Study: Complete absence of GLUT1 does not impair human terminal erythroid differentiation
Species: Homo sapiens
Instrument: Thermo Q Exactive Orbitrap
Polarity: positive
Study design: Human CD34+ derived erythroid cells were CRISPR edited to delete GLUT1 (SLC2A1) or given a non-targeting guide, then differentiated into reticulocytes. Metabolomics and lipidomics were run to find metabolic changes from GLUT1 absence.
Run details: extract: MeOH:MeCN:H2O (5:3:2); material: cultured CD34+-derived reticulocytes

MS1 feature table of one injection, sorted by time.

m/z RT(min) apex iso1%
360.0831 0.75 1.5e4 -
89.0716 0.75 2.0e4 -
90.0920 0.76 3.5e4 -
76.0765 0.77 8.2e4 -
182.0289 0.77 7.1e4 -
230.9640 0.77 2.5e4 -
519.1383 0.77 2.1e4 -
371.0363 0.77 1.9e4 -
466.0064 0.77 1.5e4 -
237.2208 0.77 1.4e4 -
88.0764 0.77 1.2e5 -
284.1635 0.77 9.0e4 -
159.0131 0.77 5.6e4 -
142.1106 0.77 4.7e4 -
317.1962 0.77 4.3e4 -
106.0867 0.77 2.7e4 -
299.0133 0.77 2.6e4 -
144.9821 0.77 2.5e4 -
224.9482 0.77 2.5e4 -
195.9303 0.77 2.3e4 -
227.1639 0.77 2.0e4 -
272.8622 0.77 2.0e4 -
741.1940 0.77 1.8e4 -
231.9034 0.77 1.8e4 -
234.9562 0.77 1.8e4 -
179.9904 0.77 1.8e4 -
426.1536 0.77 1.7e4 -
104.0710 0.78 4.2e4 -
109.0288 0.78 1.5e4 -
75.0642 0.78 1.4e4 -
149.9403 0.79 1.0e5 -
208.9820 0.79 7.4e4 -
349.0544 0.79 3.7e4 -
113.1076 0.79 2.5e4 -
245.1604 0.79 2.2e4 -
459.9868 0.79 2.0e4 -
291.9067 0.79 1.9e4 -
370.0256 0.79 1.5e4 -
200.1028 0.79 2.0e5 9
172.9770 0.79 1.9e5 -
371.1007 0.79 1.3e5 -
233.0587 0.79 9.5e4 -
155.0814 0.79 8.4e4 -
332.0683 0.79 7.5e4 -
372.5445 0.79 6.5e4 -
229.9066 0.79 5.1e4 -
162.0218 0.79 4.1e4 -
445.1195 0.79 3.5e4 -
657.1219 0.79 3.3e4 -
460.1831 0.79 3.1e4 -
356.0761 0.79 3.0e4 -
568.1714 0.79 2.9e4 -
744.0818 0.79 2.7e4 -
146.0811 0.79 2.5e4 -
290.0801 0.79 2.5e4 -
332.0776 0.79 2.4e4 -
142.9666 0.79 2.4e4 -
188.8800 0.79 2.3e4 -
277.0317 0.79 2.2e4 -
276.1097 0.79 2.1e4 -
223.0881 0.79 2.0e4 -
174.9567 0.79 1.9e4 -
180.0865 0.79 1.8e4 -
126.9871 0.79 1.8e4 -
383.9915 0.79 1.5e4 -
635.1404 0.80 1.3e5 23
133.9268 0.80 1.1e5 -
546.1893 0.80 8.3e4 27
148.0967 0.80 6.2e4 -
71.0612 0.80 5.4e4 -
256.0800 0.80 3.9e4 -
308.5819 0.80 3.8e4 -
412.1380 0.80 3.5e4 -
150.0583 0.80 3.5e4 -
293.0249 0.80 3.4e4 -
362.0101 0.80 3.3e4 -
115.0869 0.80 3.1e4 -
492.1253 0.80 2.4e4 -
76.0227 0.80 2.3e4 -
215.1389 0.80 2.3e4 -
340.0803 0.80 2.0e4 -
272.0526 0.80 2.0e4 -
350.0570 0.80 1.7e4 -
142.0321 0.80 1.7e4 -
397.9870 0.80 1.7e4 -
133.0318 0.80 1.7e4 -
131.9506 0.80 1.7e4 -
301.1407 0.80 1.7e4 -
116.0167 0.80 1.6e4 -
132.0657 0.80 1.6e4 -
234.0971 0.81 6.9e4 -
171.0263 0.81 6.0e4 -
72.0452 0.81 4.7e4 -
198.0971 0.81 3.8e4 -
238.0709 0.81 2.8e4 -
484.1159 0.81 2.1e4 -
88.5097 0.81 2.1e4 -
651.1144 0.81 2.0e4 -
97.0289 0.81 1.9e4 -
198.0372 0.81 1.8e4 -
